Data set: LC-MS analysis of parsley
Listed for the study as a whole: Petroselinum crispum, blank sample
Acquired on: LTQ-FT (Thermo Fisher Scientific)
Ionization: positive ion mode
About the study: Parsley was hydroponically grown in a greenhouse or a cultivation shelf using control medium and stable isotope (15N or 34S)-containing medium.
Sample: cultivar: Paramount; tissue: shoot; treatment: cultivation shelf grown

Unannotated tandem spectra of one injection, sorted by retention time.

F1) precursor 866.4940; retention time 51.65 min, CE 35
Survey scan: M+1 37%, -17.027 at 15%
271.2726[41]|301.1714[100]|348.1217[20]|366.9727[14]|418.0611[13]|419.4341[20]|424.8326[23]|433.2417[15]|461.1560[22]|493.4755[24]|494.5204[16]|511.2617[19]|517.4216[13]|538.3278[15]|540.3123[20]|549.1948[26]|551.4849[27]|564.6263[15]|601.4241[27]|603.0060[16]|619.4739[43]|621.1670[13]|643.4314[25]|657.4661[17]|702.3112[53]|717.4695[23]|719.5589[22]|734.3777[42]|771.5009[21]|773.4102[14]|786.1246[44]|789.2363[21]|817.4704[14]|823.8044[21]|831.5356[18]|848.9879[94].

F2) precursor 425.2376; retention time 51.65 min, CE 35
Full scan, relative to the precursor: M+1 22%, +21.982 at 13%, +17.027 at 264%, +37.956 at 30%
149.1707[6]|159.0246[3]|169.2167[3]|177.2070[5]|205.0662[4]|212.8448[4]|226.8888[5]|230.9937[7]|244.1982[3]|245.2565[5]|248.8863[3]|253.2185[3]|259.3124[5]|261.2021[3]|278.1233[5]|284.9818[8]|294.9436[25]|302.3238[3]|303.0041[5]|309.0988[4]|317.2257[6]|337.4196[4]|357.7212[6]|363.1611[4]|365.2027[4]|370.8220[6]|380.1307[3]|381.3455[7]|389.2230[23]|390.0830[3]|393.3423[5]|397.3238[5]|400.9212[5]|407.4195[100]|410.0178[7]|416.4427[8].

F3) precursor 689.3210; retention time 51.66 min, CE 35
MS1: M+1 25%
250.9955[66]|275.1438[7]|309.1649[56]|452.1349[36]|507.7070[12]|513.1240[10]|519.7972[9]|527.3935[29]|541.7604[28]|588.4413[10]|602.9648[16]|644.3113[10]|652.3326[16]|657.3842[99]|670.4915[11]|671.5134[100].

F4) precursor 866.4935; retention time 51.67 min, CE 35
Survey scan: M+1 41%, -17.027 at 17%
285.8300[6]|300.8640[42]|303.3731[7]|451.3503[23]|463.7151[14]|471.0504[12]|475.8289[12]|488.3969[16]|497.1671[16]|505.4974[19]|519.4975[17]|559.1374[13]|567.1957[29]|583.4566[13]|598.9850[7]|658.1009[13]|659.6164[11]|690.6057[43]|696.3810[10]|705.3740[32]|720.4162[11]|737.1458[13]|740.9165[15]|748.4169[26]|773.4397[11]|777.2108[15]|781.3458[13]|807.4374[31]|808.3481[18]|817.8442[8]|819.7399[20]|821.5937[14]|823.6174[45]|831.3391[20]|838.7087[43]|849.3525[100].

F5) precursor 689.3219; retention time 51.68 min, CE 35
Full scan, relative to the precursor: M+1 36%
311.3435[14]|411.2396[19]|481.5892[37]|506.3128[12]|524.2643[12]|540.3644[45]|544.5161[11]|560.3673[29]|567.5944[14]|583.4930[16]|619.2805[7]|621.5042[37]|645.4851[100]|652.4219[25]|657.3694[16]|661.4899[40]|671.1503[61].

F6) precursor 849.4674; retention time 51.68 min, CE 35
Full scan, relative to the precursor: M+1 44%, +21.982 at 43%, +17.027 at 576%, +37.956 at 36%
264.7314[13]|271.0428[34]|344.9323[10]|348.9887[15]|507.3943[4]|515.4019[5]|519.0201[81]|547.3700[13]|549.2352[5]|550.1306[33]|572.4390[7]|580.6577[10]|583.0602[12]|589.6169[8]|601.0903[30]|624.0707[11]|641.3834[10]|657.6727[15]|668.6555[4]|672.2906[8]|713.6943[7]|716.4464[23]|717.5827[18]|764.4932[14]|787.5369[22]|805.2795[4]|812.2337[44]|812.9838[30]|831.3751[100].

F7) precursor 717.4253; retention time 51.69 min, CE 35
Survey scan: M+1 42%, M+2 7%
271.0325[29]|449.5009[24]|580.3585[14]|584.4744[18]|586.3862[42]|631.4797[100]|651.4568[50]|653.6216[32]|657.4572[23]|681.3961[73]|685.4328[68]|689.1364[30]|699.6307[34]|708.1052[72].

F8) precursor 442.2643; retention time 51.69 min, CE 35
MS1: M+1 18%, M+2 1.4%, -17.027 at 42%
132.9971[3]|158.1191[3]|162.8469[5]|176.1480[2]|180.8159[3]|195.1789[2]|241.0385[3]|245.0850[3]|258.9699[21]|260.0564[3]|262.9100[19]|270.1041[3]|272.1369[2]|280.1009[3]|281.2514[2]|288.8542[3]|292.1680[8]|292.8997[50]|294.3291[32]|295.0439[100]|296.0112[13]|311.2261[4]|320.1818[4]|353.3805[5]|356.3750[2]|371.4430[4]|375.8577[3]|380.3468[3]|397.8592[10]|399.1936[15]|401.2120[3]|412.9775[5]|415.1455[3]|420.3773[3]|423.7389[13]|433.7210[6].

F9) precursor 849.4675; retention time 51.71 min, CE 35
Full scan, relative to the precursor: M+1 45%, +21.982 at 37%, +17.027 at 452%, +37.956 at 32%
271.2429[16]|295.9585[25]|439.2740[36]|519.0376[13]|566.3669[19]|580.3746[41]|583.3762[58]|600.8881[8]|601.5687[19]|605.4993[66]|655.7161[32]|685.5296[46]|725.8181[12]|782.4880[44]|791.6434[57]|801.5792[11]|831.3367[100]|835.2596[57].

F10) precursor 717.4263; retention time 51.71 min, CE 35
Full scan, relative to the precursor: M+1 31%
252.0037[32]|285.1105[35]|543.2059[9]|584.8591[28]|631.3488[94]|673.2822[33]|674.7310[40]|681.2491[14]|682.1704[12]|685.2085[48]|699.0251[100]|701.9161[42].

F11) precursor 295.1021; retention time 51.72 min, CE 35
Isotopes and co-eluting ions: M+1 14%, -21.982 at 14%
84.9572[3]|96.9495[39]|108.9806[3]|114.8991[83]|126.9753[8]|132.8864[44]|144.9233[55]|160.9606[6]|162.8080[9]|165.0817[2]|168.9597[11]|175.0287[17]|177.0105[3]|187.0353[3]|193.0611[2]|195.0429[4]|204.9837[9]|211.1864[5]|216.9901[8]|218.0385[11]|222.9742[9]|229.1292[2]|241.0478[42]|248.9948[2]|259.0794[94]|267.2468[7]|277.0002[100].

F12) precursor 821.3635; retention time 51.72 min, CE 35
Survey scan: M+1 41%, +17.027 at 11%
373.0893[43]|403.4718[69]|417.4384[40]|444.5076[100]|470.0165[46]|590.8698[46]|643.1744[13]|645.6816[40]|691.3604[13]|758.1280[60]|776.5876[37]|789.5087[60]|791.5673[69]|803.3159[21].

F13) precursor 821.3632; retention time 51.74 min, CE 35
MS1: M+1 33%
385.2367[21]|451.1237[91]|473.5160[31]|513.3423[62]|645.8036[100]|677.5298[26]|774.1071[27]|775.8693[36]|777.2552[79]|784.6366[67]|804.4766[99].

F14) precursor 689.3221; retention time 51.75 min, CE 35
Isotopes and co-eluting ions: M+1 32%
239.9862[22]|252.2018[18]|379.4068[6]|442.7202[23]|446.1788[34]|449.1348[16]|454.3812[19]|479.5767[11]|540.3478[12]|558.4847[100]|569.4311[13]|599.2504[23]|602.2188[29]|616.5474[22]|634.3361[12]|654.4822[12]|659.4628[8]|671.3287[28]|672.3786[25]|675.6031[8].

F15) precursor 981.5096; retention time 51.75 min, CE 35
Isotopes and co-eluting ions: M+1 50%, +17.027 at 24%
450.4328[15]|519.2969[100]|525.2270[22]|530.7363[66]|582.3373[18]|687.4314[17]|711.5912[35]|741.4283[35]|799.6243[74]|819.4979[60]|847.1643[67]|848.6932[84]|890.8278[62]|935.5896[30]|937.4861[70]|945.5215[29]|953.8373[25]|962.8472[59].

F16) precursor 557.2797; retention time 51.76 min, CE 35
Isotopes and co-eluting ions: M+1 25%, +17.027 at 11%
217.1790[6]|243.1869[5]|245.0318[50]|246.0348[13]|263.2505[6]|277.2387[4]|309.1907[3]|313.1987[81]|314.0934[23]|318.0029[13]|354.7299[9]|378.3119[10]|387.1928[20]|390.1125[4]|392.3341[69]|393.1810[66]|394.3718[6]|405.3549[84]|410.4105[61]|420.0252[6]|421.1692[7]|426.3150[5]|428.2093[4]|434.1207[10]|463.5594[7]|498.0438[5]|512.2842[11]|514.2833[17]|525.5464[12]|526.3814[9]|527.5666[12]|530.5878[14]|539.4035[14]|540.2780[100]|541.3216[23]|543.2619[6].

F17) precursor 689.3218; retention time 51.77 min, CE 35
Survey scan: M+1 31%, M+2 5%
226.7472[11]|270.2832[19]|382.1694[24]|402.2025[45]|420.2326[67]|425.3141[12]|439.0028[21]|453.4492[8]|477.9882[13]|509.5205[28]|528.3889[29]|558.2319[100]|565.4424[8]|589.0752[19]|603.7477[29]|616.3983[8]|617.3660[36]|618.9536[36]|628.6256[11]|644.3369[28]|645.7752[50]|646.7122[11]|659.4235[18]|672.6215[23]|675.4068[34].

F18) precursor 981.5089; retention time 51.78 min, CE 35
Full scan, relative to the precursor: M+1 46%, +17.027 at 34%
331.2643[23]|460.0833[27]|475.5780[86]|503.1749[12]|566.8502[45]|580.4017[25]|601.6188[61]|715.5745[32]|805.1434[100]|919.6252[43]|933.5439[54]|937.3593[50]|963.6421[48].

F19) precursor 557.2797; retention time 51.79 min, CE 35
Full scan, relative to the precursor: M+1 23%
163.0146[6]|166.1096[6]|189.1521[7]|213.9396[10]|217.1797[9]|245.1516[36]|246.0016[13]|308.3116[11]|313.2975[80]|314.1615[18]|329.2183[9]|336.2386[8]|345.2618[14]|387.2990[32]|392.3355[100]|393.2060[75]|395.3365[11]|396.0275[7]|405.3249[47]|410.3140[68]|411.1928[18]|443.4283[22]|452.1368[13]|473.0449[6]|496.3958[11]|503.2674[8]|511.4510[10]|512.3932[36]|513.7125[11]|516.6310[7]|521.4284[6]|522.1934[41]|526.1664[10]|527.6754[7]|539.4802[46]|540.3543[69].

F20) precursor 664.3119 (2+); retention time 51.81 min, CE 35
203.0668[39]|204.2923[20]|295.0487[36]|319.3188[45]|404.0875[18]|449.2056[17]|452.2278[23]|465.6197[59]|479.1096[83]|500.0782[100]|506.5221[22]|528.3272[18]|532.2456[13]|551.3516[9]|598.2495[20]|621.2305[22]|631.2795[73]|636.2866[27]|645.8658[29]|646.4963[51]|647.5098[63].

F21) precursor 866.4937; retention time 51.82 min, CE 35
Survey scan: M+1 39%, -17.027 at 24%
272.2244[6]|279.1029[9]|287.1255[29]|325.2301[9]|346.2183[7]|376.9945[12]|404.2428[12]|458.1533[6]|506.0881[30]|550.3959[16]|581.8282[7]|584.6273[10]|620.5369[5]|642.3840[11]|652.6077[7]|656.3506[100]|668.9853[6]|693.1909[8]|707.1198[11]|709.6500[15]|721.0407[10]|738.0569[3]|774.3005[22]|795.0455[8]|818.4182[5]|821.3652[27]|837.4821[3]|838.5325[11]|849.3173[4]|850.4788[16].

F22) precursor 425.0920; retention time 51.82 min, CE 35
126.8762[2]|145.0749[3]|164.9338[2]|198.9848[2]|231.1238[18]|242.7307[4]|248.7959[24]|256.3096[4]|257.1431[3]|271.2484[4]|273.1179[4]|285.0675[7]|295.3144[2]|299.0792[2]|302.8332[20]|308.1576[2]|320.9026[7]|327.3137[2]|340.1573[3]|363.2165[7]|364.2763[2]|365.3962[4]|371.0567[4]|378.6974[5]|381.0547[4]|388.0192[7]|388.9941[44]|393.2865[2]|396.3304[2]|406.4766[63]|407.1982[100]|415.2457[2]|416.2035[2].

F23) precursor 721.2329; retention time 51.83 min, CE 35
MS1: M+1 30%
271.0850[100]|433.0935[42]|559.2300[9]|703.4246[2].

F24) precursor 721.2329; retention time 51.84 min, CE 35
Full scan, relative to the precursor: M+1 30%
271.0937[100]|272.1320[19]|313.1746[2]|433.1103[46]|434.1245[16]|557.3797[3]|559.1161[17]|560.3354[7].

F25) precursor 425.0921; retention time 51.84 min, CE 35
126.9313[2]|177.0219[4]|213.0244[3]|231.0769[19]|248.9681[14]|260.8091[4]|284.9987[3]|303.2427[12]|321.1738[3]|359.3964[2]|364.2441[3]|370.8531[2]|380.3944[3]|381.3379[2]|388.9290[46]|405.7344[7]|406.3640[20]|407.0540[100].

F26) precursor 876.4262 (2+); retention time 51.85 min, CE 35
337.5928[17]|339.2263[33]|357.1689[6]|449.3639[9]|460.3661[24]|477.1305[5]|496.1704[6]|556.0657[8]|593.8997[9]|660.3652[12]|700.4161[15]|702.8182[41]|704.6987[19]|711.7147[12]|739.3910[47]|747.5188[14]|760.2377[6]|790.1180[19]|812.2678[21]|828.1967[46]|832.4477[16]|839.7468[13]|857.4962[100]|858.6059[43].

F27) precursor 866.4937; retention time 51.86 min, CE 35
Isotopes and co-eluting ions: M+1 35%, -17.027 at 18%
271.2104[25]|272.2697[26]|307.1348[6]|316.9019[7]|347.4183[15]|387.1183[13]|402.3660[26]|426.4713[7]|428.1848[7]|432.9801[11]|439.2678[14]|504.1636[8]|507.3069[11]|519.2927[18]|549.4681[12]|583.4763[9]|601.4212[4]|628.4686[35]|656.2338[40]|700.1574[26]|704.8554[24]|711.2835[25]|719.3761[18]|730.3781[18]|736.3698[47]|744.2859[22]|807.9415[58]|831.5924[13]|836.1027[73]|841.6265[33]|850.0535[100]|850.6862[7].

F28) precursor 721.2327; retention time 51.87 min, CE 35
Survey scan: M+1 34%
271.0858[100]|272.0854[26]|433.1023[46]|434.1608[15]|559.1553[11]|560.3326[7]|703.0875[3].

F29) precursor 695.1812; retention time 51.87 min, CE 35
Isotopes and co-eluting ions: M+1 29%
271.0696[5]|272.1276[3]|299.0945[7]|300.0771[3]|315.1314[100]|477.1809[5]|519.1470[5]|563.2553[39]|609.0912[6].

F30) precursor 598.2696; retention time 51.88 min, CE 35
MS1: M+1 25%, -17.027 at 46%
213.0526[4]|230.9102[20]|249.0300[14]|261.0747[2]|273.1285[2]|303.0024[5]|320.9003[3]|370.9846[2]|388.4080[3]|389.0275[30]|406.2443[12]|406.9398[55]|424.7793[100]|434.2758[5].

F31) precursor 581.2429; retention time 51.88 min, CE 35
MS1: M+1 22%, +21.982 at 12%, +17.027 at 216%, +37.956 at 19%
217.1488[17]|277.0804[12]|287.2154[17]|289.2672[12]|299.3453[19]|301.3216[20]|319.0466[24]|391.2775[13]|399.6846[12]|405.4178[15]|412.0226[29]|414.8071[9]|416.2971[15]|434.4110[10]|445.0168[11]|447.1127[26]|448.2410[55]|449.2366[74]|463.3723[18]|468.0237[18]|476.2899[10]|498.4529[13]|509.4819[25]|519.2894[19]|520.3696[15]|521.1573[14]|522.6214[10]|535.4745[12]|536.5479[14]|537.4593[60]|544.9971[12]|553.4786[18]|562.3326[86]|563.4155[100]|564.3219[17]|572.8995[10].

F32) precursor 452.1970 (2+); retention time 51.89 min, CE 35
132.8828[3]|220.1460[3]|235.0840[3]|241.0873[2]|292.9442[2]|295.0108[4]|300.1657[3]|306.0078[11]|320.2316[3]|321.1033[10]|365.9784[10]|386.0435[38]|387.0937[18]|406.7102[3]|408.1973[2]|433.5574[3]|434.3781[5]|477.0924[2]|478.3213[8]|479.1966[100]|611.2841[6]|639.4039[2]|641.2317[4]|770.2155[8]|771.0311[22].

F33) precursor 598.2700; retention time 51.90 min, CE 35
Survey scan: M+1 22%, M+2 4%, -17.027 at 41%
212.9279[3]|230.8955[25]|248.9460[28]|261.0066[3]|267.1136[2]|270.1933[3]|272.9562[3]|285.1147[2]|303.0836[6]|320.8489[4]|371.0214[4]|388.9792[39]|406.4501[18]|407.0984[53]|424.1483[16]|424.9604[100]|434.1910[5]|579.3773[3]|580.3991[2].

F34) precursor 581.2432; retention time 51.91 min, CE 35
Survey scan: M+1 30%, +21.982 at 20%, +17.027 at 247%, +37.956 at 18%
216.8444[10]|240.8083[8]|273.7467[9]|285.1008[12]|287.0787[20]|315.8302[8]|332.2815[8]|365.0187[10]|369.2532[10]|379.3447[12]|387.2102[11]|416.3322[15]|428.4433[10]|441.1307[8]|444.2599[14]|447.2234[33]|448.2226[21]|449.3112[46]|456.8624[8]|463.4755[10]|467.2281[8]|476.4864[8]|477.3095[13]|499.9653[8]|509.2234[18]|520.7826[12]|522.3338[11]|535.1169[20]|536.4178[9]|537.3284[57]|545.4377[16]|551.3737[9]|562.5842[42]|563.3744[100]|565.0038[14]|566.1816[8].

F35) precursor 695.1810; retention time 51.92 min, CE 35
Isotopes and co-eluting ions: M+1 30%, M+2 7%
299.1556[6]|300.0529[3]|315.1289[100]|316.1259[20]|477.1550[5]|519.2001[4]|563.1682[39]|564.2493[11]|609.1450[8]|610.1603[2].

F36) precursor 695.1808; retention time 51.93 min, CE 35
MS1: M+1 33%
299.0939[6]|300.1403[3]|315.1494[100]|316.1215[23]|477.1441[5]|519.1657[4]|563.1614[42]|564.2565[15]|609.1386[7]|610.1739[3]|677.1759[3].

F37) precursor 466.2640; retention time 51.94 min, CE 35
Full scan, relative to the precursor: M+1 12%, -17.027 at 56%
136.9997[9]|150.0418[6]|154.8628[12]|161.1834[5]|168.0859[3]|173.1050[24]|175.0974[4]|179.1487[8]|197.0009[6]|200.1369[4]|215.1387[7]|218.0886[6]|221.2165[8]|233.1333[18]|239.2299[5]|241.0614[6]|251.1938[20]|257.1428[10]|258.0890[5]|258.8887[23]|263.1922[7]|269.2184[20]|272.0831[8]|281.2087[7]|287.1069[100]|290.1905[6]|294.9543[42]|317.1836[23]|334.0082[4]|379.9253[5]|399.8678[3]|421.3189[6]|422.2726[5]|447.4678[11]|448.4767[14]|449.3425[8].

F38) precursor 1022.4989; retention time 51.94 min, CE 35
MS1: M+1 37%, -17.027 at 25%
316.2289[12]|373.1613[9]|390.7791[12]|451.4762[9]|463.2658[5]|486.3663[29]|491.2583[10]|520.3674[7]|553.5408[7]|566.0602[10]|666.3690[9]|667.0272[8]|677.7717[15]|679.3454[8]|698.6843[6]|713.5369[9]|714.1863[9]|730.7166[19]|731.6420[7]|756.4543[7]|775.5283[6]|778.1971[61]|791.0442[6]|860.4569[6]|863.2583[12]|867.7319[14]|875.5736[14]|876.4869[10]|890.1667[100]|891.0845[26]|908.6516[9]|955.7913[28]|978.2572[11]|986.5857[55]|989.9897[23]|1004.1095[72].

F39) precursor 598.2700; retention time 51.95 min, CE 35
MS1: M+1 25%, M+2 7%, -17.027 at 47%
230.9022[24]|231.9913[2]|248.9754[19]|249.9444[2]|251.9695[2]|260.8597[5]|284.8757[2]|303.0583[5]|320.8402[3]|371.0933[2]|388.9993[34]|390.1359[5]|406.3088[10]|406.9694[64]|407.9680[15]|416.1894[2]|424.2472[26]|424.8813[100]|425.9331[24]|434.1669[8]|486.2487[2]|580.6321[2]|581.4689[5].

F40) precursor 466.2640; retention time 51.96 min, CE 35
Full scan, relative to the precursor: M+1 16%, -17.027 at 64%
137.1610[9]|147.1304[4]|155.0505[5]|161.0570[6]|173.1345[19]|175.1313[5]|177.1550[3]|179.1043[10]|187.1762[4]|196.9973[4]|203.1390[4]|215.1950[6]|218.1056[5]|220.9725[5]|233.1723[17]|239.2156[5]|241.0144[8]|251.1953[25]|257.1049[14]|258.7243[29]|263.2734[3]|269.1544[18]|272.0984[6]|281.2188[7]|287.2083[100]|290.1316[7]|294.9183[38]|299.0048[6]|312.9315[3]|317.1906[18]|333.9967[3]|421.2898[9]|422.2540[3]|447.2636[8]|448.3412[13]|449.2383[4].
